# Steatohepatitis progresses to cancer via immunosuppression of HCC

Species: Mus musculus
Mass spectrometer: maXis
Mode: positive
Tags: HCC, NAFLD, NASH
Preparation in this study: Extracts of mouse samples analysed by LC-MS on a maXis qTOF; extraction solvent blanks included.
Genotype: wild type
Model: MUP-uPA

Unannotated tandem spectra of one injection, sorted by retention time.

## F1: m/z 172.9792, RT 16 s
# Mass	INTENSITY
84.079	36
84.956	30
88.988	36
102.971	32
104.985	33
110.010	42
111.983	36
113.937	41
114.106	33
114.949	21
116.016	44
121.016	36
128.018	33
131.937	38
145.035	36
149.015	32
149.939	100
151.925	33
155.976	67
158.089	27
161.998	20
167.983	23

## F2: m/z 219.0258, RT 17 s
# Mass	INTENSITY
84.081	60
86.999	40
125.063	67
130.092	47
138.056	84
147.076	35
149.012	33
158.012	46
159.055	35
177.061	44
183.016	21
191.971	46
195.012	100
196.016	53
216.026	21
219.027	96

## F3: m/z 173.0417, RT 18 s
# Mass	INTENSITY
80.948	4
82.946	3
84.962	5
90.951	2
95.053	2
100.037	4
111.984	2
112.079	2
114.065	2
128.068	1
131.930	11
132.957	6
140.174	3
143.997	3
147.115	3
148.997	3
149.936	4
150.947	3
150.967	6
155.102	2
155.975	5
156.069	3
160.048	4
162.009	2
167.016	3
173.043	100

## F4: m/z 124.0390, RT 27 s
# Mass	INTENSITY
96.045	7
124.039	100

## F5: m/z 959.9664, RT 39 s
# Mass	INTENSITY
115.040	15
247.910	14
256.923	9
262.960	8
309.971	13
319.932	10
364.969	8
495.173	9
580.871	9
589.340	11
615.785	13
637.277	9
646.799	9
728.054	14
758.773	11
789.979	11
800.654	9
823.741	14
825.968	10
840.266	9
860.735	9
863.952	9
883.617	9
900.659	10
921.998	23
923.045	9
957.976	19
959.965	100

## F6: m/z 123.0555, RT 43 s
# Mass	INTENSITY
80.050	12
123.055	100

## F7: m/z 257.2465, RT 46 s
# Mass	INTENSITY
89.058	11
99.082	10
100.993	14
114.091	11
116.988	18
132.955	15
149.963	11
150.967	14
155.973	81
156.976	13
158.993	14
172.991	12
173.953	16
173.984	100
191.994	21
192.981	9
193.135	15
196.914	9
197.001	14
199.065	9
200.024	10
209.989	13
210.001	18
215.991	24
216.996	18
228.939	16
237.018	10
239.149	16

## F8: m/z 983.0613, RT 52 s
# Mass	INTENSITY
190.974	8
236.882	5
338.930	8
346.929	7
355.064	5
433.948	8
453.936	8
469.093	8
536.512	7
543.953	6
544.044	6
565.972	8
566.986	11
572.054	6
628.146	5
658.973	6
664.758	5
677.977	20
706.461	6
779.166	10
789.965	6
790.002	6
807.943	6
921.911	12
922.011	100
923.019	25
924.046	6
981.282	5

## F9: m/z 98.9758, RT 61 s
# Mass	INTENSITY
97.966	6
98.975	100

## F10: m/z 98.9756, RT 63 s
# Mass	INTENSITY
98.059	6
98.517	11
98.977	100

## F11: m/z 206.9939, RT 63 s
# Mass	INTENSITY
84.959	11
88.967	13
97.065	11
123.962	15
127.958	10
132.956	14
134.971	12
134.993	11
146.970	12
147.972	11
157.978	10
159.999	11
161.018	11
161.970	14
164.109	13
164.987	31
176.987	10
178.015	20
178.136	13
181.002	12
181.986	17
182.015	12
183.030	22
188.031	11
189.012	15
195.007	9
195.119	13
206.995	100

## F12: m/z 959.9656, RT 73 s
# Mass	INTENSITY
148.947	8
339.221	9
347.925	12
421.399	11
428.279	7
438.103	13
520.969	7
523.359	19
585.732	7
591.946	9
600.817	8
640.770	11
659.702	7
676.911	9
677.497	9
682.768	11
690.990	10
712.984	9
713.123	7
768.859	10
790.001	11
823.806	9
858.850	8
859.839	7
863.928	8
899.708	12
922.007	22
959.969	100

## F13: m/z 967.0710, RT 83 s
# Mass	INTENSITY
300.066	8
318.989	7
325.216	6
433.954	6
444.860	7
453.954	6
455.807	6
472.151	6
480.050	7
483.688	9
498.792	6
710.727	10
734.713	6
753.999	7
758.238	7
759.722	6
770.002	6
777.400	7
789.979	14
791.307	7
807.655	10
866.270	7
869.830	6
876.274	10
921.896	12
922.011	100
923.006	34
924.025	14

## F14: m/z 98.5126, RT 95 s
# Mass	INTENSITY
86.008	24
87.006	71
95.013	30
96.011	100

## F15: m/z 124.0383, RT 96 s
# Mass	INTENSITY
112.029	11
121.034	12
124.037	100

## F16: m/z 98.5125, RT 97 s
# Mass	INTENSITY
78.001	23
87.005	100
90.006	15
90.947	12
96.009	50

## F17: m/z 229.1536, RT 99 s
# Mass	INTENSITY
85.098	11
98.973	12
129.967	11
142.007	13
143.008	10
159.968	7
162.038	9
176.027	8
186.987	6
192.095	7
192.124	10
195.110	6
205.133	10
209.085	11
226.149	6
229.151	100

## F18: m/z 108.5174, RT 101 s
# Mass	INTENSITY
77.999	16
86.999	7
89.507	11
97.526	17
98.439	8
98.514	100
98.624	6
105.025	11
105.516	17
106.531	22
106.576	5

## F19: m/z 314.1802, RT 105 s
# Mass	INTENSITY
112.078	8
116.070	17
117.063	9
142.102	10
156.079	13
164.073	9
173.093	13
175.085	9
182.095	9
183.078	9
187.107	9
198.124	9
200.173	17
212.978	9
215.135	23
216.145	9
220.109	9
228.127	11
247.958	11
266.265	10
283.965	10
285.234	10
285.277	9
287.150	11
301.109	9
312.055	11
312.204	11
314.184	100

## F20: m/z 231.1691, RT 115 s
# Mass	INTENSITY
86.094	100
132.099	66
133.104	70
135.067	45
144.002	57
156.075	53
163.029	43
168.944	30
189.002	34
192.988	81
202.107	51
207.027	89

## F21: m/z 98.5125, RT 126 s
# Mass	INTENSITY
86.100	17
86.943	34
87.004	100
87.085	8
95.010	27
96.009	89

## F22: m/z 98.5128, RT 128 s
# Mass	INTENSITY
82.997	20
84.954	11
87.004	100
88.952	15
96.011	72

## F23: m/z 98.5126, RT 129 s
# Mass	INTENSITY
78.000	52
82.997	13
86.007	16
87.005	76
96.010	100

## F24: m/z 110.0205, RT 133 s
# Mass	INTENSITY
78.000	60
82.998	24
86.006	54
87.004	100
96.011	30
98.020	20
99.013	34
106.061	9

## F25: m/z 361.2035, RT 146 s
# Mass	INTENSITY
84.084	9
86.098	17
116.074	8
120.080	37
143.081	9
156.020	8
158.091	11
177.108	15
181.007	9
188.114	12
191.113	18
221.127	100
222.135	9
225.120	11
243.130	21
244.101	10
247.154	9
249.125	43
259.001	10
296.085	9
302.690	9
310.685	13
313.220	8
315.165	8
318.091	8
345.227	15
352.201	17
361.205	69

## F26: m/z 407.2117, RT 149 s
# Mass	INTENSITY
102.055	7
120.080	15
121.064	7
121.079	7
129.103	11
130.080	7
136.076	23
147.109	15
201.121	6
215.104	10
246.122	11
247.116	18
275.105	14
294.182	25
295.182	8
302.675	8
303.177	9
337.204	6
339.222	8
357.230	6
389.688	7
398.204	57
398.707	48
399.207	10
404.143	11
405.135	6
405.247	6
407.211	100

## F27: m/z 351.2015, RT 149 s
# Mass	INTENSITY
85.049	9
116.067	11
120.078	8
123.057	86
124.058	10
136.075	12
144.045	8
144.082	8
159.947	8
189.067	9
194.082	8
205.053	8
208.144	35
208.203	10
219.076	8
236.088	11
236.137	100
237.141	13
247.110	8
258.925	11
270.079	11
274.992	9
279.068	8
290.945	9
298.026	9
311.136	9
344.095	11
349.176	21

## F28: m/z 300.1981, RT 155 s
# Mass	INTENSITY
84.083	10
86.096	15
102.044	8
102.093	7
103.094	8
132.099	6
138.036	7
153.088	9
161.066	11
163.002	9
171.110	21
176.069	7
176.089	7
178.075	7
182.087	14
188.144	9
193.140	13
195.062	8
203.096	7
217.104	8
218.840	7
233.092	7
237.146	7
243.063	15
255.068	9
281.128	8
295.903	7
300.199	100

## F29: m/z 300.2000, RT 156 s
# Mass	INTENSITY
79.021	12
87.103	9
100.067	10
114.053	11
139.111	8
143.118	10
145.053	12
145.971	8
170.130	13
171.080	19
171.112	9
175.957	12
182.053	11
183.032	10
192.962	10
193.136	34
211.076	9
211.115	10
220.932	11
228.121	9
230.987	8
231.056	12
237.021	8
239.039	8
242.103	11
266.951	14
269.047	12
300.200	100

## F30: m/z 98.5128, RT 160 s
# Mass	INTENSITY
77.998	27
87.007	61
90.952	27
96.010	100

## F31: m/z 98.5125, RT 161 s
# Mass	INTENSITY
77.923	40
87.004	100
96.009	100

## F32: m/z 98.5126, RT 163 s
# Mass	INTENSITY
74.959	15
78.001	14
86.006	14
87.006	100
95.011	24
96.011	41

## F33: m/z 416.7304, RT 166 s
# Mass	INTENSITY
118.084	11
127.146	12
129.068	12
133.079	10
147.113	11
159.072	17
159.091	21
161.093	13
183.075	10
186.117	10
187.107	23
200.096	12
215.136	10
226.137	17
229.045	10
244.158	12
279.116	10
281.097	15
300.093	11
317.233	14
330.834	15
346.142	17
347.166	11
353.122	10
395.022	12
403.196	11
409.175	12
416.733	100

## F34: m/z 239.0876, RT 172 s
# Mass	INTENSITY
83.088	9
97.992	12
99.988	5
109.030	8
129.001	7
133.085	12
134.961	13
135.043	7
140.003	7
140.998	8
151.091	7
155.971	6
167.022	10
172.999	9
196.975	8
197.002	11
213.035	12
223.132	7
239.089	100

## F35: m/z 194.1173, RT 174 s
# Mass	INTENSITY
119.016	14
132.092	9
135.002	10
135.043	53
149.011	11
149.093	9
150.931	11
152.974	9
154.965	9
164.978	18
166.000	8
169.103	11
170.935	11
171.984	9
173.967	8
174.077	5
194.113	100

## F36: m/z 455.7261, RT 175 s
# Mass	INTENSITY
84.043	30
84.082	16
110.072	32
127.089	13
136.076	24
166.068	16
213.115	29
230.068	15
235.117	21
237.122	40
238.123	16
246.143	15
265.116	16
335.182	14
337.048	14
340.054	15
362.068	16
374.248	13
382.177	15
387.108	17
413.212	14
436.262	18
437.882	22
438.883	14
443.230	15
444.465	18
449.216	16
455.727	100

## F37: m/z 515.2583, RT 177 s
# Mass	INTENSITY
120.082	25
177.065	9
181.105	11
187.143	8
210.961	8
215.139	10
216.143	9
219.023	10
248.158	20
251.121	52
252.128	11
258.151	9
279.070	8
279.115	20
296.052	8
319.165	11
336.281	9
339.225	10
345.959	9
350.155	11
385.076	8
397.676	7
447.258	8
449.730	13
476.558	10
506.758	7
507.243	12
515.262	100

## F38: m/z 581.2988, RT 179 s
# Mass	INTENSITY
118.091	22
120.057	20
120.080	73
195.101	14
199.110	15
203.060	14
231.119	16
254.196	15
265.149	37
269.164	16
292.165	15
367.889	17
384.184	18
385.182	21
410.701	14
422.195	15
432.701	15
435.941	16
437.942	15
451.491	15
490.266	18
508.756	25
519.248	17
522.760	100
523.269	33
527.003	19
572.311	18
572.769	18

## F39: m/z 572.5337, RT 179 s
# Mass	INTENSITY
130.990	5
217.004	5
271.169	5
309.921	5
331.912	4
339.383	5
366.210	4
376.104	4
385.172	5
402.047	5
421.046	4
446.440	4
473.966	5
476.290	4
526.515	27
566.212	6
569.315	100
570.317	38
570.369	5

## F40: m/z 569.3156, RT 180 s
# Mass	INTENSITY
129.101	8
168.053	7
169.094	6
170.094	7
180.077	7
208.830	6
233.999	7
240.120	7
243.130	7
264.102	8
286.027	6
297.178	5
315.911	6
345.230	5
359.198	8
414.495	7
451.494	8
473.226	6
491.000	6
503.833	6
514.471	6
526.501	14
527.011	10
530.891	8
532.799	6
545.003	9
566.067	7
569.315	100

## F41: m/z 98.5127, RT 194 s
# Mass	INTENSITY
87.005	100
90.947	7
95.011	10
96.009	77

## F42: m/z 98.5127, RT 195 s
# Mass	INTENSITY
87.003	100
95.014	43
96.009	27

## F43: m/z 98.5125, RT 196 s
# Mass	INTENSITY
86.007	13
87.005	100
90.005	18
95.125	17
96.010	46

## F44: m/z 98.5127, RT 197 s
# Mass	INTENSITY
78.001	25
87.005	100
90.947	19
95.016	23
96.008	67

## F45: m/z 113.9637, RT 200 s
# Mass	INTENSITY
90.950	44
113.964	100

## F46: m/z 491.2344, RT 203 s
# Mass	INTENSITY
104.054	51
120.079	44
130.088	15
136.069	14
145.060	44
146.059	20
166.981	16
173.109	15
188.938	15
197.978	15
201.102	21
229.096	52
244.128	15
245.126	14
263.136	41
266.287	15
299.159	21
329.193	15
331.706	20
359.103	15
360.187	31
376.040	16
376.167	63
426.179	17
431.158	16
453.719	16
488.223	18
491.240	100

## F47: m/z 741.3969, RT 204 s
# Mass	INTENSITY
129.102	10
149.021	11
159.093	13
180.072	8
185.136	8
187.104	8
222.063	8
242.116	10
256.135	21
262.007	11
274.145	16
282.185	13
284.142	15
339.003	9
353.156	13
371.168	17
372.197	8
539.485	8
555.299	12
556.297	10
557.277	22
559.265	8
614.538	10
634.370	14
651.294	9
736.378	8
738.290	8
741.404	100

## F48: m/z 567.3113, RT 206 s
# Mass	INTENSITY
86.097	17
120.080	100
147.110	13
164.112	11
213.111	12
234.144	18
235.162	12
319.117	13
367.207	20
370.165	11
391.189	11
402.249	11
409.217	12
439.250	13
447.226	22
451.779	16
460.789	24
461.273	17
462.230	14
490.740	20
519.088	11
526.501	18
534.812	14
537.583	11
543.520	12
549.310	12
562.831	24
567.304	62

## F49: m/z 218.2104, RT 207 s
# Mass	INTENSITY
110.958	5
131.002	3
134.976	4
149.013	4
157.005	5
159.001	6
171.042	4
174.066	3
177.004	7
182.114	2
184.060	5
193.992	3
194.087	6
199.064	4
200.201	5
201.851	4
212.987	3
213.013	5
218.212	100

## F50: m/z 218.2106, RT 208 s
# Mass	INTENSITY
97.100	18
98.971	19
130.998	11
134.959	11
136.930	13
140.998	16
142.982	13
149.010	13
151.076	11
155.026	15
174.028	12
176.019	12
176.996	15
177.016	14
178.029	17
179.833	26
184.016	15
191.991	13
194.951	22
194.983	12
207.100	15
218.213	100

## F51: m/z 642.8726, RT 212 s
# Mass	INTENSITY
183.146	8
211.149	7
212.105	19
215.138	25
254.115	9
261.124	11
267.022	7
322.165	8
337.202	7
366.924	8
389.962	8
450.849	7
457.262	9
458.152	7
479.376	7
491.139	8
498.126	7
522.217	7
522.771	9
543.142	7
546.946	7
557.213	12
558.245	14
572.286	9
585.853	7
606.278	7
640.988	7
642.872	100
